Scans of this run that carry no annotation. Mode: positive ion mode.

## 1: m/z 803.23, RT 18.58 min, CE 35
333.15; 1.00
479.05; 0.19
641.03; 0.14
729.54; 0.13
495.06; 0.13
788.23; 0.12
318.06; 0.11
670.24; 0.09
785.10; 0.08
708.92; 0.07
520.70; 0.06
657.09; 0.05
771.38; 0.05
375.12; 0.05
792.14; 0.04
737.14; 0.04

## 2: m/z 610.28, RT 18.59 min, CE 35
449.28; 1.00
398.24; 0.87
448.27; 0.61
397.25; 0.47
578.32; 0.39
195.08; 0.13
592.05; 0.12
366.24; 0.10
369.30; 0.10
437.23; 0.10
236.25; 0.08
365.24; 0.08
368.26; 0.07
436.21; 0.06
196.19; 0.05
326.07; 0.04
577.27; 0.04

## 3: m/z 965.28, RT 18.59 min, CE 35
922.01; 1.00
347.29; 0.85
765.40; 0.51
949.55; 0.50
943.68; 0.47
947.46; 0.43
627.09; 0.38
883.51; 0.36
389.30; 0.34
899.05; 0.27
623.09; 0.22
814.09; 0.18
586.31; 0.14
839.29; 0.12

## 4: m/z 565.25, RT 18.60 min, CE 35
547.17; 1.00
543.36; 0.73
553.13; 0.73
549.79; 0.62
209.15; 0.54
448.21; 0.52
541.39; 0.46
506.15; 0.44
420.48; 0.36
496.42; 0.35
472.35; 0.33
363.81; 0.24
536.05; 0.22
556.34; 0.21
417.19; 0.20
435.52; 0.19
545.22; 0.19
535.34; 0.19

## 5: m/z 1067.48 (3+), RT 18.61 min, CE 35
1029.83; 1.00
1445.97; 0.98
1346.36; 0.60
1023.67; 0.49
1446.85; 0.46
1347.26; 0.39
1495.42; 0.38
1024.34; 0.37
1496.25; 0.35
1401.96; 0.30
818.25; 0.24
1477.87; 0.21
1052.39; 0.19
985.88; 0.18
744.37; 0.16
991.69; 0.16
1191.69; 0.16
1544.43; 0.15

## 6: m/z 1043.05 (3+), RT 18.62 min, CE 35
1018.23; 1.00
988.79; 0.83
1028.11; 0.63
1012.36; 0.61
986.94; 0.52
1482.98; 0.49
1006.51; 0.40
1427.86; 0.38
1452.33; 0.33
989.59; 0.30
1022.48; 0.27
963.91; 0.26
1003.14; 0.25
1419.45; 0.23
1370.79; 0.23
940.43; 0.22
997.60; 0.22
967.90; 0.21

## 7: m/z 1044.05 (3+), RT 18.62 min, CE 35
1018.64; 1.00
1012.63; 0.67
1028.54; 0.61
1009.65; 0.51
1022.90; 0.50
989.32; 0.38
1029.22; 0.33
989.94; 0.31
1019.28; 0.31
983.67; 0.30
987.28; 0.27
1003.57; 0.24
964.63; 0.23
1371.04; 0.22
1480.67; 0.22
970.64; 0.22
1474.90; 0.20
1428.24; 0.18

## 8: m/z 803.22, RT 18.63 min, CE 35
333.07; 1.00
318.07; 0.19
656.87; 0.19
494.99; 0.14
479.21; 0.12
671.54; 0.08
375.17; 0.07
729.58; 0.06
640.91; 0.06
460.99; 0.06
478.47; 0.05
679.90; 0.05
720.85; 0.05
791.95; 0.04
776.24; 0.04

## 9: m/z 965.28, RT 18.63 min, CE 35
872.82; 1.00
938.80; 0.63
478.99; 0.58
761.00; 0.50
852.52; 0.45
389.32; 0.38
916.78; 0.33
725.16; 0.30
347.36; 0.29
638.56; 0.27
424.07; 0.23
354.98; 0.23
765.36; 0.19
905.25; 0.19
851.58; 0.18
474.83; 0.16
324.22; 0.14
307.24; 0.13

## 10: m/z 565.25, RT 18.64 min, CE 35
555.41; 1.00
544.11; 0.80
209.13; 0.69
546.58; 0.51
525.14; 0.43
389.21; 0.41
534.61; 0.38
529.68; 0.33
548.04; 0.31
543.20; 0.31
550.70; 0.31
353.04; 0.29
417.15; 0.27
472.33; 0.26
545.26; 0.26
309.22; 0.26
384.07; 0.25
403.11; 0.23

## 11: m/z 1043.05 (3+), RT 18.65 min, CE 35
1018.43; 1.00
1013.25; 0.71
1009.12; 0.68
1028.52; 0.61
1483.67; 0.57
1012.50; 0.53
1445.86; 0.52
989.29; 0.51
1019.19; 0.50
986.94; 0.43
1370.31; 0.39
1428.83; 0.36
1031.78; 0.34
995.58; 0.34
1020.19; 0.33
1483.05; 0.32
1399.27; 0.32
1452.60; 0.31

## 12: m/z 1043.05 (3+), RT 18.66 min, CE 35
1018.07; 1.00
1012.39; 0.58
988.91; 0.52
1028.14; 0.40
1370.20; 0.40
1474.25; 0.28
1003.28; 0.28
1427.82; 0.26
1022.33; 0.24
1008.96; 0.24
1006.63; 0.22
986.79; 0.21
967.79; 0.18
963.81; 0.17
1482.66; 0.16
977.00; 0.15
1451.88; 0.15
952.54; 0.14

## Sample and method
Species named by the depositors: Spinacia oleracea
Mass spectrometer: LTQ-FT (Thermo Fisher Scientific)
Run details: tissue: leaf; cultivar: Wasesaradaakari; organism: Spinacia oleracea
Title: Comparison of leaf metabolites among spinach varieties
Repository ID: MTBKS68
